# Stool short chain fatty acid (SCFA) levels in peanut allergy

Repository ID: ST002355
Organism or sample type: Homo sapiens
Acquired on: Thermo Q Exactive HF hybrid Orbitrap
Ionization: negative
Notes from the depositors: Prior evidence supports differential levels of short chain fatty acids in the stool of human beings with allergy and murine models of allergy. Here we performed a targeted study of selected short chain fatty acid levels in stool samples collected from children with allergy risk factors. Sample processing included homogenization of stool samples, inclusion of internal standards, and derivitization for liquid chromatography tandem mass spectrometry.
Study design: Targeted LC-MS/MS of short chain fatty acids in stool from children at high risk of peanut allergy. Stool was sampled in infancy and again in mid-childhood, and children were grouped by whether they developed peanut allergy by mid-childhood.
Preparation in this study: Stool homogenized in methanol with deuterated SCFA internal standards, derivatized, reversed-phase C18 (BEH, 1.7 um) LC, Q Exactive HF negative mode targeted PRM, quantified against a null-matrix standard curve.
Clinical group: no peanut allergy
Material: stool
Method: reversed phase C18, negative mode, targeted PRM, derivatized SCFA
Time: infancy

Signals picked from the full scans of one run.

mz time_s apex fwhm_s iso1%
208.9733 273 5.8e3 1 -
196.9462 273 1.8e4 99 -
171.0267 273 1.6e4 84 -
237.0627 273 1.3e4 4 -
326.0997 273 1.1e4 3 -
282.9365 273 8.1e3 3 -
226.0695 273 7.4e3 4 -
211.0972 274 8.6e3 2 -
187.0137 274 1.7e4 47 -
286.9699 274 1.5e4 56 -
218.9341 274 7.7e3 20 -
214.9701 274 7.3e3 12 -
354.9576 274 6.9e3 5 -
310.8875 274 6.5e3 2 -
238.8706 274 6.0e3 3 -
408.1892 275 1.5e4 8 -
182.9210 275 1.3e4 8 -
355.8937 275 8.0e3 16 -
314.8510 275 7.4e3 4 -
255.9509 275 7.4e3 9 -
259.9095 275 7.2e3 3 -
370.8867 275 1.5e4 83 -
246.9234 275 8.2e3 9 -
319.8884 275 7.3e3 2 -
266.9101 275 7.0e3 6 -
236.9121 275 8.9e3 8 -
162.9117 275 7.8e3 2 -
266.8729 275 6.6e3 3 -
190.0140 276 1.8e4 9 -
293.0612 276 1.7e4 3 -
222.9834 276 9.0e3 11 -
181.0155 276 8.6e3 4 -
373.9056 276 5.8e3 2 -
261.9198 276 8.7e3 4 -
250.9157 276 8.3e3 5 -
282.8801 276 7.8e3 6 -
442.8944 276 7.7e3 3 -
169.0862 276 6.7e3 2 -
281.8549 276 5.5e3 1 -
396.8822 276 1.1e4 79 -
287.9162 276 8.3e3 3 -
327.0014 276 7.7e3 5 -
242.8998 276 7.2e3 3 -
221.8422 276 7.1e3 2 -
194.9882 276 6.0e3 4 -
265.0307 276 2.3e4 65 -
210.9832 276 1.1e4 79 -
323.9094 276 8.3e3 6 -
179.9805 276 7.5e3 5 -
231.8711 276 7.1e3 4 -
227.0535 276 7.0e3 2 -
259.9095 277 7.2e3 2 -
243.9561 277 6.2e3 3 -
189.0295 277 5.9e3 1 -
389.8919 277 8.6e3 17 -
186.9387 277 7.9e3 7 -
341.9058 277 8.7e3 11 -
433.8712 278 2.6e4 54 -
199.0971 278 6.7e3 4 -
281.8550 278 6.0e3 2 -
201.9057 278 5.3e3 2 -
268.9208 278 7.7e3 12 -
220.9236 278 6.7e3 2 -
217.1078 278 6.3e3 3 -
156.9244 278 2.8e4 114 -
171.8312 278 1.5e4 15 -
292.8704 278 8.0e3 8 -
208.8368 278 6.4e3 1 -
306.8589 278 6.1e3 3 -
289.8904 279 7.3e3 11 -
171.0192 279 1.5e4 2 -
216.0128 279 1.1e4 6 -
164.8353 279 8.1e3 12 -
215.0922 279 7.9e3 1 -
200.9191 279 6.9e3 6 -
169.0862 279 6.3e3 4 -
405.8768 279 6.0e3 6 -
393.8498 279 6.2e3 2 -
176.9514 279 1.6e4 79 -
168.9479 279 9.7e3 5 -
166.9259 279 7.1e3 3 -
438.8740 279 6.8e3 3 -
173.8283 279 6.6e3 3 -
325.9066 279 6.3e3 8 -
344.8221 279 5.8e3 3 -
181.9168 280 1.9e4 52 -
174.9963 280 1.5e4 10 -
191.9304 280 1.1e4 7 -
179.9805 280 7.9e3 2 -
198.8943 280 7.3e3 10 -
186.8874 280 7.2e3 14 -
236.9121 280 7.1e3 24 -
267.9238 280 6.4e3 6 -
346.1523 280 1.2e4 5 -
180.9297 280 9.6e3 5 -
224.8827 280 8.5e3 5 -
269.9063 280 7.1e3 23 -
162.9116 281 6.8e3 8 -
259.9095 281 8.2e3 3 -
220.9236 281 7.7e3 5 -
354.9576 281 5.9e3 5 -
259.0137 281 1.6e4 67 -
207.8773 281 8.3e3 9 -
298.9401 281 5.9e3 4 -
317.8924 281 5.6e3 2 -
321.9117 281 5.4e3 3 -
235.8614 282 1.6e4 4 -
174.9141 282 1.5e4 4 -
207.0507 282 8.5e3 28 -
250.9156 282 7.2e3 6 -
166.9071 282 6.2e3 5 -
176.8999 282 5.7e3 3 -
168.9478 282 8.1e3 3 -
183.9125 282 5.8e3 2 -
182.9210 282 1.1e4 6 -
210.9367 282 7.9e3 4 -
159.0847 282 6.8e3 2 -
227.0535 282 6.0e3 3 -
365.8893 282 9.9e3 5 -
198.8848 282 9.2e3 9 -
333.0183 282 5.8e3 3 -
211.0972 283 9.8e3 23 -
418.8462 283 7.0e3 7 -
391.8883 283 6.7e3 5 -
275.9938 283 6.5e3 2 -
228.9939 283 6.4e3 2 -
164.8353 283 5.8e3 4 -
417.9254 283 8.2e3 44 -
160.9136 283 7.2e3 2 -
355.8616 283 6.1e3 5 -
320.8711 283 5.6e3 2 -
189.8884 284 7.4e3 2 -
254.0782 284 2.5e4 4 -
180.9300 284 9.6e3 3 -
192.8899 284 8.4e3 4 -
341.9058 284 6.1e3 8 -
266.9100 284 6.0e3 2 -
214.8920 284 5.9e3 2 -
345.9020 284 1.0e4 10 -
152.0344 284 6.6e3 2 -
288.9007 284 6.6e3 9 -
163.0392 284 6.5e3 4 -
160.9135 285 9.6e3 5 -
298.9437 285 9.2e3 18 -
199.0971 285 7.8e3 50 -
231.8711 285 7.1e3 6 -
255.9509 285 6.5e3 8 -
246.9234 285 6.2e3 2 -
168.9478 285 1.1e4 3 -
191.9304 285 1.0e4 18 -
273.0479 285 7.6e3 2 -
210.9367 285 7.1e3 4 -
234.9340 285 6.8e3 4 -
180.8124 285 6.2e3 5 -
155.0705 285 5.6e3 4 -
416.1316 285 2.5e4 5 -
235.9903 285 1.5e4 6 -
226.9001 285 7.2e3 1 -
314.0745 286 1.0e4 5 -
325.9067 286 7.7e3 4 -
200.9191 286 6.2e3 4 -
175.0605 286 6.0e3 3 -
169.0863 286 5.3e3 3 -
171.8311 286 9.9e3 1 -
236.7588 286 8.7e3 21 -
327.0014 286 6.4e3 5 -
243.9560 286 6.2e3 2 -
294.8852 286 9.7e3 46 -
180.9294 286 9.3e3 4 -
387.8758 286 8.0e3 48 -
171.9404 286 5.5e3 4 -
405.8767 286 8.7e3 8 -
168.9473 286 8.6e3 3 -
321.9118 286 7.1e3 3 -
282.8801 286 6.3e3 3 -
235.9623 286 5.7e3 4 -
232.7637 287 2.9e4 57 -
365.8893 287 9.3e3 6 -
400.9098 287 9.1e3 1 -
267.0464 287 8.4e3 3 -
231.8536 287 7.0e3 3 -
267.9239 287 6.7e3 4 -
317.8923 287 6.3e3 6 -
171.8308 287 9.8e3 6 -
348.8594 287 8.0e3 3 -
160.9143 287 7.6e3 5 -
174.9140 288 1.5e4 4 -
235.8613 288 1.4e4 4 -
153.9324 288 8.6e3 51 -
333.0183 288 7.2e3 9 -
428.0626 288 1.1e4 3 -
216.0128 288 1.0e4 7 -
224.8827 288 8.2e3 2 -
299.1019 288 7.7e3 3 -
184.8949 288 7.2e3 9 -
283.0859 288 6.0e3 3 -
361.1005 288 2.7e4 4 -
356.0634 288 1.5e4 3 -
434.0796 288 1.3e4 4 -
292.8704 288 8.8e3 6 -
